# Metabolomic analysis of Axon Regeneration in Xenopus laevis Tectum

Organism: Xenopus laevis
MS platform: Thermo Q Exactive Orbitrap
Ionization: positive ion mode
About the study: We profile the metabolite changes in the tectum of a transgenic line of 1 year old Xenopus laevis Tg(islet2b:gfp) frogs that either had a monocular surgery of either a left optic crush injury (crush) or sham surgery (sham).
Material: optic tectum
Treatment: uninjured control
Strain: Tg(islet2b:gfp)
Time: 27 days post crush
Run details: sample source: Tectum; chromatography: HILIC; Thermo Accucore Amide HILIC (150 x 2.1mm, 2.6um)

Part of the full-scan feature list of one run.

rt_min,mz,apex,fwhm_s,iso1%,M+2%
2.63,139.1225,1.1e6,4,9,-
2.63,69.0452,1.1e6,4,-,-
2.63,388.3921,1.1e6,4,24,-
2.63,576.4082,1.1e6,4,31,-
2.63,81.0451,1.1e6,4,-,-
2.63,305.1557,1.1e6,4,15,-
2.63,326.3768,1.1e6,4,24,-
2.63,261.1298,1.0e6,4,-,-
2.63,228.2677,1.0e6,4,22,-
2.63,272.2572,9.9e5,4,19,-
2.63,298.3455,9.9e5,4,17,-
2.63,432.2786,9.6e5,4,25,-
2.63,353.1438,9.3e5,4,20,-
2.63,123.0789,9.0e5,4,-,-
2.63,620.4342,9.0e5,4,39,8
2.63,318.2778,8.6e5,4,20,-
2.63,118.1225,8.6e5,4,-,-
2.63,111.0916,8.2e5,4,-,-
2.63,87.1001,8.0e5,4,-,-
2.63,100.1122,7.6e5,4,-,-
2.63,141.1381,7.6e5,4,-,-
2.63,476.3046,7.5e5,4,21,-
2.63,240.1795,7.5e5,4,-,-
2.63,132.0028,7.5e5,4,-,-
2.63,270.3143,7.4e5,4,17,-
2.63,488.3561,7.4e5,4,27,-
2.63,314.3040,7.1e5,4,17,-
2.63,365.1557,7.0e5,4,16,-
2.63,610.3692,6.9e5,4,32,19
2.63,597.3371,6.9e5,4,33,-
2.63,308.2418,6.7e5,4,-,-
2.63,348.3246,6.6e5,4,18,-
2.63,553.3114,6.5e5,4,24,-
2.63,664.4602,6.3e5,4,51,-
2.63,566.3433,6.1e5,4,37,41
2.63,374.3401,6.1e5,4,18,-
2.63,409.1817,6.1e5,5,-,-
2.63,130.1587,6.0e5,4,-,-
2.63,296.2934,6.0e5,4,-,-
2.63,366.2906,5.8e5,4,-,-
2.63,212.1484,5.8e5,4,-,-
2.63,654.3951,5.8e5,4,36,25
2.63,321.1296,5.8e5,5,17,-
2.63,313.3198,5.7e5,4,16,-
2.63,372.2418,5.7e5,4,-,-
2.63,312.2883,5.6e5,4,-,-
2.63,349.1817,5.6e5,4,21,-
2.63,270.2780,5.5e5,4,-,-
2.63,520.3307,5.4e5,4,31,-
2.63,215.1246,5.3e5,4,-,-
2.63,328.2315,5.3e5,4,-,-
2.63,522.3171,5.3e5,4,17,26
2.63,91.0543,5.3e5,4,-,-
2.63,116.1069,5.0e5,4,-,-
2.63,133.0756,4.9e5,5,-,-
2.63,641.3633,4.9e5,4,42,-
2.63,196.2053,4.9e5,4,16,-
2.63,242.2832,4.7e5,4,-,-
2.63,631.2981,4.7e5,5,29,45
2.63,285.2888,4.6e5,4,18,-
2.63,393.2078,4.6e5,4,16,-
2.63,277.1037,4.5e5,5,-,-
2.63,277.1129,4.4e5,4,-,-
2.63,444.3301,4.4e5,4,-,-
2.63,453.2077,4.4e5,4,-,-
2.63,115.1228,4.3e5,4,-,-
2.63,208.1172,4.3e5,4,-,-
2.63,708.4862,4.3e5,4,-,-
2.63,103.0948,4.2e5,5,-,-
2.63,198.0971,4.2e5,4,-,-
2.63,296.2419,4.1e5,4,-,-
2.63,271.2733,4.0e5,4,-,-
2.63,342.3352,4.0e5,4,-,-
2.63,121.0160,4.0e5,4,-,-
2.63,685.3896,4.0e5,4,-,-
2.63,203.1747,4.0e5,4,-,-
2.63,336.2358,4.0e5,4,-,-
2.63,233.0777,3.9e5,6,-,-
2.63,299.3045,3.9e5,4,21,-
2.63,153.1381,3.8e5,4,-,-
2.63,195.1485,3.8e5,4,-,-
2.63,144.9817,3.8e5,5,-,-
2.63,509.2853,3.8e5,5,-,-
2.63,268.2107,3.8e5,4,-,-
2.63,182.1897,3.7e5,4,-,-
2.63,132.1015,3.7e5,4,-,-
2.63,97.0762,3.6e5,4,-,-
2.63,251.1842,3.6e5,4,-,-
2.63,698.4213,3.6e5,4,41,31
2.63,313.1972,3.6e5,4,-,-
2.63,330.1985,3.5e5,4,22,-
2.63,359.2210,3.5e5,5,-,-
2.63,330.3141,3.4e5,4,-,-
2.63,354.4078,3.4e5,4,-,-
2.63,675.3243,3.3e5,5,-,-
2.63,258.2781,3.3e5,4,-,-
2.63,437.2338,3.2e5,4,-,-
2.63,121.9742,3.2e5,5,-,-
2.63,155.1439,3.2e5,5,-,-
2.63,543.2463,3.1e5,5,-,-
2.63,302.2831,3.1e5,4,-,-
2.63,587.2720,3.1e5,4,-,-
2.63,71.0819,3.1e5,4,-,-
2.63,158.1534,3.1e5,4,-,-
2.63,537.3375,3.0e5,4,31,-
2.63,81.9882,3.0e5,5,-,-
2.63,330.2259,3.0e5,4,-,-
2.63,114.1276,3.0e5,4,-,-
2.63,338.2593,2.9e5,4,-,-
2.63,250.2003,2.8e5,4,-,-
2.63,331.2076,2.8e5,4,-,-
2.63,342.2623,2.8e5,4,-,-
2.63,752.5125,2.7e5,4,46,-
2.63,195.1220,2.7e5,4,-,-
2.63,497.2333,2.7e5,4,-,-
2.63,493.3113,2.6e5,4,-,-
2.63,358.2262,2.6e5,4,-,-
2.63,478.2912,2.6e5,4,-,-
2.63,719.3507,2.6e5,5,-,-
2.63,127.1227,2.5e5,4,-,-
2.63,564.3565,2.5e5,4,50,-
2.63,421.3154,2.5e5,5,-,-
2.63,371.0907,2.5e5,5,-,-
2.63,374.2609,2.5e5,4,-,-
2.63,119.1177,2.5e5,7,-,-
2.63,334.2856,2.5e5,6,-,-
2.63,82.0529,2.5e5,4,-,-
2.63,228.2312,2.4e5,4,-,-
2.63,376.3558,2.4e5,4,-,-
2.63,336.2727,2.4e5,5,-,-
2.63,280.2988,2.4e5,6,-,-
2.63,119.0852,2.3e5,4,-,-
2.63,193.1328,2.3e5,4,-,-
2.63,102.0550,2.3e5,4,-,-
2.63,608.3825,2.3e5,4,-,-
2.63,541.2600,2.3e5,6,-,-
2.63,222.1691,2.3e5,4,-,-
2.63,625.3899,2.3e5,4,34,-
2.63,449.2854,2.3e5,5,-,-
2.63,495.0883,2.2e5,4,-,-
2.63,288.2884,2.2e5,4,-,-
2.63,110.0712,2.2e5,6,-,-
2.63,527.2725,2.2e5,5,-,-
2.63,472.3611,2.1e5,4,-,-
2.63,239.1480,2.1e5,4,-,-
2.63,796.5383,2.1e5,4,49,-
2.63,729.4156,2.0e5,6,-,-
2.63,581.3633,2.0e5,5,-,-
2.63,186.1845,2.0e5,5,-,-
2.63,272.2934,2.0e5,5,-,-
2.63,372.2577,2.0e5,4,-,-
2.63,742.4469,1.9e5,4,-,-
2.63,91.0535,1.9e5,5,-,-
2.63,481.2599,1.9e5,4,-,-
2.63,506.3218,1.9e5,7,-,-
2.63,240.9661,1.8e5,8,-,-
2.63,405.2590,1.8e5,6,-,-
2.63,173.0779,1.8e5,5,-,-
2.63,449.3466,1.8e5,8,-,-
2.63,101.1075,1.8e5,5,-,-
2.63,90.0916,1.8e5,5,-,-
2.63,460.2671,1.8e5,6,-,-
2.63,615.3241,1.7e5,4,-,-
2.63,172.1689,1.7e5,5,-,-
2.63,434.2649,1.7e5,6,-,-
2.63,146.9798,1.7e5,5,-,-
2.63,90.9769,1.6e5,7,-,-
2.63,172.9791,1.6e5,7,-,-
2.63,230.2470,1.6e5,6,-,-
2.63,356.3144,1.6e5,8,-,-
2.63,387.0855,1.6e5,8,-,-
2.63,213.2317,1.5e5,4,-,-
2.63,255.1556,1.5e5,4,-,-
2.63,244.1897,1.5e5,5,-,-
2.63,276.2675,1.5e5,5,-,-
2.63,148.0963,1.5e5,4,-,-
2.63,482.4030,1.5e5,4,-,-
2.63,108.0807,1.5e5,8,-,-
2.63,516.3870,1.5e5,4,-,-
2.63,483.2465,1.4e5,5,-,-
2.63,180.0583,1.4e5,6,-,-
2.63,669.4149,1.4e5,6,-,-
2.63,160.1327,1.4e5,6,-,-
2.63,659.3501,1.4e5,6,-,-
2.63,786.4728,1.4e5,4,-,-
2.63,286.3092,1.4e5,4,-,-
2.63,526.4291,1.4e5,5,-,-
2.63,400.3041,1.4e5,6,-,-
2.63,342.1004,1.4e5,13,-,-
2.63,214.2157,1.4e5,6,-,-
2.63,570.4548,1.4e5,5,-,-
2.63,468.3872,1.4e5,5,-,-
2.63,428.3354,1.4e5,4,-,-
2.63,156.0415,1.3e5,8,-,-
2.63,652.4079,1.3e5,4,-,-
2.63,100.0870,1.3e5,6,-,-
2.63,480.2881,1.3e5,7,-,-
2.63,416.2836,1.3e5,4,-,-
2.63,122.0962,1.3e5,6,-,-
2.63,200.2365,1.3e5,4,-,-
